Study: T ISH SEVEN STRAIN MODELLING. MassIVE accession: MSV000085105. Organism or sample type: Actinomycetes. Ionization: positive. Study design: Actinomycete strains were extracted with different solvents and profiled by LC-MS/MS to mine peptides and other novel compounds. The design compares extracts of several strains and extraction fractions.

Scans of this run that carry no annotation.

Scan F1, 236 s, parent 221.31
221.31=100
201.98=55
196.68=10
196.60=33
196.52=11
187.17=2
135.03=3
98.12=2
87.38=6
83.00=5
79.78=2
73.57=12
56.31=3
52.12=3

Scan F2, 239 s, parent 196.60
196.68=29
196.60=100
196.52=31
183.72=11
123.71=9
114.91=7
92.88=8
87.38=21
83.00=18
73.58=53
55.33=53

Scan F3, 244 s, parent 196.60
196.68=30
196.65=21
196.60=100
196.55=22
196.52=32
191.96=9
186.89=9
183.65=12
183.21=8
178.74=8
142.85=8
136.94=7
123.67=8
108.03=8
103.88=7
102.53=8
99.98=7
87.40=11
87.38=17
87.35=10
85.02=7
83.00=15
73.57=39
73.56=10
73.01=7
56.51=8
55.32=52

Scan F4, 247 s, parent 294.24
294.30=4
294.25=46
221.30=100
202.06=14
201.98=57
201.89=16
196.68=10
196.65=9
196.63=5
196.60=33
196.55=6
196.52=10
183.65=4
154.84=3
87.38=6
87.35=3
83.00=5
73.56=14

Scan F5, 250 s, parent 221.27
221.28=100
201.98=56
196.68=10
196.60=33
196.52=10
196.11=3
183.65=3
127.05=2
111.09=2
87.38=8
83.00=5
73.56=10
53.97=2

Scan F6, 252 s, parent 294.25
294.28=46
278.50=3
221.30=100
201.98=57
196.68=10
196.60=31
196.52=12
110.92=3
87.38=7
83.00=6
73.57=14

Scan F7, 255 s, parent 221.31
221.30=100
213.99=2
213.57=3
202.33=3
202.06=15
201.98=56
201.90=17
198.83=3
196.68=11
196.65=7
196.60=30
196.55=7
196.52=10
196.50=3
196.47=3
162.93=2
130.70=3
122.92=2
115.87=2
114.87=2
106.07=3
103.47=3
101.96=3
89.99=3
87.38=7
87.36=3
83.00=5
76.03=2
73.58=4
73.57=13
67.09=2

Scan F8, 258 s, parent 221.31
221.31=100
201.98=55
196.68=10
196.60=32
196.52=10
183.65=3
161.14=2
153.13=3
132.99=2
94.97=2
87.38=7
83.00=6
73.93=2
73.58=10
72.93=3
70.96=2

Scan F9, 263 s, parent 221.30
221.30=100
201.98=57
196.68=11
196.60=32
196.52=11
140.63=3
115.88=3
87.38=8
86.08=2
83.00=5
73.56=13
70.88=3

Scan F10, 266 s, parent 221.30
221.33=2
221.30=100
221.26=4
219.58=3
202.07=15
201.98=55
201.90=16
196.76=3
196.68=9
196.60=33
196.57=2
196.55=6
196.52=11
171.20=2
142.87=2
121.32=3
117.72=3
106.05=2
91.08=2
87.40=4
87.38=7
87.35=3
86.98=2
83.00=5
74.27=2
73.57=12
71.10=3
69.03=2
68.96=2
53.08=2

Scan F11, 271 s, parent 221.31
221.30=100
202.15=3
202.07=16
201.98=56
201.96=3
201.90=14
196.77=3
196.68=9
196.65=6
196.62=5
196.60=31
196.56=9
196.52=11
196.48=4
183.65=3
183.58=3
158.85=2
157.51=3
154.15=2
125.14=3
114.84=2
114.05=3
111.00=3
90.00=2
87.40=3
87.38=7
87.36=3
83.00=5
73.57=6
73.57=13
71.88=2
64.04=2
53.91=2

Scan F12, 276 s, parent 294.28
294.32=44
221.29=100
202.07=15
201.98=56
201.90=15
196.70=6
196.68=9
196.65=5
196.60=33
196.55=8
196.52=10
183.65=4
182.94=4
87.40=4
87.38=6
87.35=5
82.99=4
73.58=13
73.58=8

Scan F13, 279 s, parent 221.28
221.28=100
201.99=56
196.68=11
196.60=32
196.52=11
183.65=4
165.84=3
115.83=3
115.14=2
87.38=7
82.99=5
73.57=16
57.92=2
51.64=3

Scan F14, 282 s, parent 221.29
221.32=4
221.29=100
221.25=3
202.15=3
202.07=15
201.98=56
201.90=15
201.82=3
196.68=10
196.65=7
196.60=33
196.56=9
196.53=10
195.01=2
183.65=3
145.61=2
135.43=2
109.70=2
104.91=3
92.24=2
87.38=7
87.37=2
82.99=6
76.96=2
73.57=14
73.56=4
67.02=3

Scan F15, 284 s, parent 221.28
221.29=100
221.25=3
209.67=2
202.07=15
201.98=55
201.90=16
196.73=3
196.69=10
196.65=6
196.63=3
196.61=33
196.56=9
196.53=11
183.64=4
178.15=3
102.33=3
90.02=2
87.40=4
87.38=7
87.36=3
82.99=5
82.20=2
73.58=17
54.03=2

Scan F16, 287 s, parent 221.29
221.29=100
201.98=57
196.69=10
196.61=32
196.53=11
126.17=3
89.77=3
87.38=7
82.99=6
82.02=2
73.58=15
70.03=2
54.03=2
50.92=2

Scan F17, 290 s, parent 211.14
201.98=100
201.90=28
196.69=19
196.61=60
196.53=15
183.63=6
183.15=36
173.17=4
166.12=4
155.15=11
138.13=11
98.06=4
87.38=9
83.00=11
75.72=4
73.59=5
73.58=30
70.06=7

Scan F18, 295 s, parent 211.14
201.99=100
196.69=16
196.61=57
196.53=18
183.63=5
183.15=16
156.10=4
139.90=4
136.94=4
125.33=5
107.65=5
101.91=4
87.38=11
82.99=11
73.58=24
52.96=4

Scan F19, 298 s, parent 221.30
221.31=100
201.99=58
196.69=10
196.61=32
196.53=11
129.48=3
127.93=3
125.62=2
87.38=7
82.99=5
77.87=2
73.58=12
72.28=3
51.15=3

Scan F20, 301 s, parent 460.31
424.56=3
415.25=92
371.22=5
363.84=5
359.74=3
331.98=17
327.20=4
312.05=5
294.31=10
294.28=45
238.40=3
221.34=6
221.31=100
221.27=4
202.07=16
201.99=57
201.90=16
196.76=3
196.69=11
196.65=6
196.61=31
196.56=9
196.53=10
196.48=3
183.63=3

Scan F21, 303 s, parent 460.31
415.25=65
331.98=19
294.30=45
221.30=100
202.16=3
202.07=16
201.99=56
201.91=16
196.77=3
196.69=10
196.65=5
196.62=4
196.61=32
196.56=8
196.53=9
196.51=4
196.48=3

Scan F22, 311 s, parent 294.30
294.31=48
221.29=100
201.99=56
201.90=16
196.69=9
196.61=34
196.53=12
140.56=3
87.38=7
82.99=6
73.58=14

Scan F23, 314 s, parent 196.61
196.69=31
196.61=100
196.53=31
106.90=7
93.56=8
87.38=22
82.99=21
78.68=9
73.58=52
55.32=49

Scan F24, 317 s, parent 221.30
221.30=100
201.99=55
196.69=9
196.61=32
196.53=9
155.80=3
131.03=3
113.00=2
91.03=2
87.38=8
83.00=5
81.94=2
73.57=9
59.04=2
52.05=2

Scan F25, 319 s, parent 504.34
459.28=71
371.23=4
363.84=3
359.74=5
331.99=19
294.30=48
221.29=100
221.27=4
202.08=16
201.99=56
201.91=15
196.74=3
196.69=9
196.66=7
196.61=34
196.56=8
196.53=10
183.63=3

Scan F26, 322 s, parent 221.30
221.30=100
203.24=3
201.99=57
201.91=17
200.79=2
199.43=3
196.69=11
196.61=32
196.53=8
183.62=3
156.54=3
108.15=2
89.98=3
87.38=6
83.00=7
73.59=13

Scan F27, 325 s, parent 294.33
294.42=3
294.34=47
249.88=3
221.30=100
202.07=16
201.99=57
201.97=3
201.90=15
196.69=11
196.66=4
196.65=3
196.61=33
196.56=7
196.53=11
196.51=4
87.41=3
87.38=6
87.36=3
83.00=6
73.59=13

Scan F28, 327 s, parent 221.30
221.31=100
201.99=55
196.69=12
196.61=31
196.53=11
183.61=4
164.96=3
105.00=2
90.89=3
87.38=6
83.00=4
73.57=16
65.92=2
61.96=3
60.00=2
55.91=2

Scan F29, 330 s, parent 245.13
221.31=100
217.13=9
205.09=3
202.07=16
201.99=56
201.91=16
201.82=3
196.71=4
196.69=11
196.66=5
196.61=33
196.56=9
196.53=9
183.60=3
120.16=3
120.08=7
87.38=7
83.00=5
73.58=3
73.58=17

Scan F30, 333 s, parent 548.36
503.31=100
459.28=5
415.25=5
331.97=19
294.33=48
221.37=3
221.30=96
202.07=16
201.99=55
201.97=5
201.91=15
201.63=3
196.71=3
196.69=10
196.65=6
196.61=31
196.56=8
196.53=9

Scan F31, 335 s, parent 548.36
503.31=100
459.28=6
415.25=5
331.98=13
294.35=15
294.32=31
294.29=12
294.24=3
221.30=76
202.07=11
201.99=44
201.91=11
196.68=7
196.65=3
196.61=23
196.56=7
196.53=9
177.11=4

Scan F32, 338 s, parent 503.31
363.85=3
359.69=4
331.99=17
294.31=45
221.31=100
201.99=58
196.69=10
196.61=33
196.53=9
196.48=4
183.60=3
140.55=4

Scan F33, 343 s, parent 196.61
196.71=11
196.69=32
196.66=17
196.61=100
196.58=15
196.56=29
196.53=34
111.52=8
103.68=9
99.86=9
89.58=9
87.38=25
83.00=21
79.08=7
79.03=7
73.57=11
73.57=23
73.56=38
68.90=7
55.33=52
53.53=8

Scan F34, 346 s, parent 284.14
239.12=3
221.32=4
221.30=100
202.07=13
201.99=56
201.90=16
196.69=8
196.66=6
196.64=6
196.61=33
196.56=7
196.53=11
183.68=3
170.06=4
153.07=6
132.08=13
130.06=32
87.41=3
87.38=7
87.36=4
82.99=6
73.57=14

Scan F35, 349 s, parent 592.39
562.17=6
560.61=3
547.33=100
503.31=5
459.28=5
363.85=3
359.89=4
359.69=4
353.21=4
331.98=17
312.05=3
294.25=39
221.30=89
202.07=13
201.98=51
201.90=13
196.69=9
196.66=6
196.61=30
196.56=7
196.53=10
183.60=3

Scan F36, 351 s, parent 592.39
562.15=5
560.23=4
547.33=100
503.31=5
459.28=6
363.85=3
331.96=14
312.05=4
294.35=4
294.30=40
294.25=4
221.29=84
221.28=6
202.07=13
201.99=48
201.90=14
196.69=8
196.66=6
196.63=5
196.61=27
196.59=3
196.56=7
196.53=9
196.48=4
183.52=3

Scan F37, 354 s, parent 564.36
562.16=4
561.77=4
560.23=3
503.30=3
363.84=4
359.69=3
357.27=3
331.96=17
312.05=4
294.30=48
221.30=100
221.28=5
202.07=15
201.99=55
201.90=16
196.69=10
196.66=6
196.63=4
196.61=32
196.56=7
196.53=9

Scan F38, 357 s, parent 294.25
294.27=46
294.23=4
221.29=100
202.07=16
201.99=56
201.91=16
196.69=9
196.66=7
196.64=4
196.61=32
196.56=8
196.53=10
87.38=7
82.99=6
73.57=14

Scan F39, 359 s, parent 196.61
196.69=31
196.61=100
196.53=34
183.60=10
102.98=7
87.38=16
82.99=24
80.92=7
73.57=40
55.32=52
54.03=10
53.24=9

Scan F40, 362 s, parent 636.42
591.36=52
562.16=5
561.39=5
396.74=3
358.31=4
331.98=18
312.05=3
294.31=38
221.30=100
202.07=15
201.99=55
201.90=16
196.77=3
196.69=10
196.66=6
196.61=32
196.56=7
196.53=10
196.48=4
